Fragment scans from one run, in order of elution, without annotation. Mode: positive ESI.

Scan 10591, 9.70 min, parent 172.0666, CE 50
DOMINANT, >60%:
60.057, 77.028
MAJOR, 25-60%:
51.417, 58.018, 95.312

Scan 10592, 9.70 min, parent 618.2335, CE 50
DOMINANT, >60%:
126.003, 150.857, 253.972, 441.375

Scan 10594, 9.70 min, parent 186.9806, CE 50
DOMINANT, >60%:
69.905, 85.012, 119.976, 134.041, 163.205

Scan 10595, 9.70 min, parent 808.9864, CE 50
DOMINANT, >60%:
87.138, 120.725, 303.406, 314.785, 503.565

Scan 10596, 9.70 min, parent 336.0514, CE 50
DOMINANT, >60%:
55.049, 55.803, 63.537, 86.924, 99.163, 100.410, 100.613

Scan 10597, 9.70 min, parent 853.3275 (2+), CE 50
DOMINANT, >60%:
239.105
MAJOR, 25-60%:
277.062
MINOR, 5-25%:
153.452, 240.109, 278.063, 279.059, 494.061, 498.147, 616.177, 675.912, 1274.950, 1301.147, 1391.088, 1705.672

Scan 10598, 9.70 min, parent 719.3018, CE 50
DOMINANT, >60%:
239.106, 241.101
MAJOR, 25-60%:
131.119, 240.109
MINOR, 5-25%:
293.216

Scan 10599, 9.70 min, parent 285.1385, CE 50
DOMINANT, >60%:
240.110, 241.103
MAJOR, 25-60%:
239.106
MINOR, 5-25%:
256.241

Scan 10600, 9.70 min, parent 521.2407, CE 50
DOMINANT, >60%:
283.070
MAJOR, 25-60%:
61.420, 87.338, 104.620, 303.824, 350.120

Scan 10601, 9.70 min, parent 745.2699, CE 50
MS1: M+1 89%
DOMINANT, >60%:
157.853, 261.088, 277.346, 347.406

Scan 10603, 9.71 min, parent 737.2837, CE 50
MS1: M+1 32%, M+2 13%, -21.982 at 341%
DOMINANT, >60%:
261.088
TRACE, <5%:
157.133

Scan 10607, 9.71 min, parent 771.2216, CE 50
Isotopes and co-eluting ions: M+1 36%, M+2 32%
DOMINANT, >60%:
295.025
MINOR, 5-25%:
293.011, 533.124
TRACE, <5%:
201.017, 234.969, 263.000, 264.979, 294.992, 336.052

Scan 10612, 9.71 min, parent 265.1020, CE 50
DOMINANT, >60%:
247.092
MINOR, 5-25%:
53.515, 61.625, 114.072, 137.143, 159.460

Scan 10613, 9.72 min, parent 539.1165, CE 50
DOMINANT, >60%:
301.019
MINOR, 5-25%:
128.095, 270.973, 299.005, 539.119
TRACE, <5%:
211.009, 223.913, 342.046

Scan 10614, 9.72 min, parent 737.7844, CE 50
DOMINANT, >60%:
261.088
MINOR, 5-25%:
262.091
TRACE, <5%:
157.133, 174.020

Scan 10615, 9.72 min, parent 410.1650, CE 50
DOMINANT, >60%:
239.107
MAJOR, 25-60%:
197.101
MINOR, 5-25%:
108.143, 174.842, 228.056

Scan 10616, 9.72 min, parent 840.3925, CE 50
DOMINANT, >60%:
105.034, 122.572, 834.966

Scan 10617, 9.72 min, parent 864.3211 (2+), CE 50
DOMINANT, >60%:
261.088
MAJOR, 25-60%:
277.062
MINOR, 5-25%:
184.544, 406.664, 842.766, 904.665

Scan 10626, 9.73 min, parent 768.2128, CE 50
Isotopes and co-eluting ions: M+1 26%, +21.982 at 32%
DOMINANT, >60%:
157.134, 262.007, 292.026, 293.026, 530.122
MAJOR, 25-60%:
448.144
MINOR, 5-25%:
90.951, 125.108, 163.869, 233.975, 251.987, 352.380, 460.067

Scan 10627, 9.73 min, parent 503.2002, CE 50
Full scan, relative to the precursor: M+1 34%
DOMINANT, >60%:
247.092
MAJOR, 25-60%:
239.106
MINOR, 5-25%:
114.072, 221.096, 263.085
TRACE, <5%:
335.885

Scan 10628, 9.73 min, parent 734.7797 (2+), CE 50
DOMINANT, >60%:
239.106, 515.150
MAJOR, 25-60%:
277.054
MINOR, 5-25%:
154.683, 173.016, 174.565, 176.046, 237.352, 240.110, 268.119, 295.060, 318.080, 365.538, 516.154, 726.074, 1031.104

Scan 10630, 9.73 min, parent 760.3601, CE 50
DOMINANT, >60%:
239.106
MAJOR, 25-60%:
230.321, 485.217, 540.051

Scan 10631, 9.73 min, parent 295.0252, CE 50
DOMINANT, >60%:
295.026
MINOR, 5-25%:
61.086, 74.029, 129.845, 137.002, 139.121, 264.978, 293.009

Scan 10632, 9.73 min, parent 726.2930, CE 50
DOMINANT, >60%:
239.106, 261.075
MAJOR, 25-60%:
168.001, 219.051, 279.861, 308.963, 342.359, 636.089
MINOR, 5-25%:
287.297

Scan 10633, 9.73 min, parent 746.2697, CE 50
DOMINANT, >60%:
85.922, 152.976, 582.657, 702.006

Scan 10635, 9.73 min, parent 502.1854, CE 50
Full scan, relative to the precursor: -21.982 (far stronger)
DOMINANT, >60%:
246.095
MAJOR, 25-60%:
239.106, 261.089, 262.092, 263.087
MINOR, 5-25%:
96.959, 322.792

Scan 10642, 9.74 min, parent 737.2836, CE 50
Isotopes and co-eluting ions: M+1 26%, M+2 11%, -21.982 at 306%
DOMINANT, >60%:
261.088
MAJOR, 25-60%:
263.084
MINOR, 5-25%:
262.091
TRACE, <5%:
157.133, 261.051, 302.112, 573.683

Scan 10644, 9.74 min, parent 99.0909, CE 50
DOMINANT, >60%:
55.185, 78.744, 86.604

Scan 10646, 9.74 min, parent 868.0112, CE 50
DOMINANT, >60%:
90.736, 110.453, 113.569, 466.159

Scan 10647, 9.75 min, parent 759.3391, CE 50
DOMINANT, >60%:
283.069
MINOR, 5-25%:
239.105, 486.700, 692.891

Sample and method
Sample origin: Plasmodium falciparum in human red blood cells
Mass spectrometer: Thermo Orbitrap Exploris 240
Time: 12 h
Material: red blood cells
Strain: PfD7-GFP
Health: infected
Treatment: vehicle (DMSO)
Sample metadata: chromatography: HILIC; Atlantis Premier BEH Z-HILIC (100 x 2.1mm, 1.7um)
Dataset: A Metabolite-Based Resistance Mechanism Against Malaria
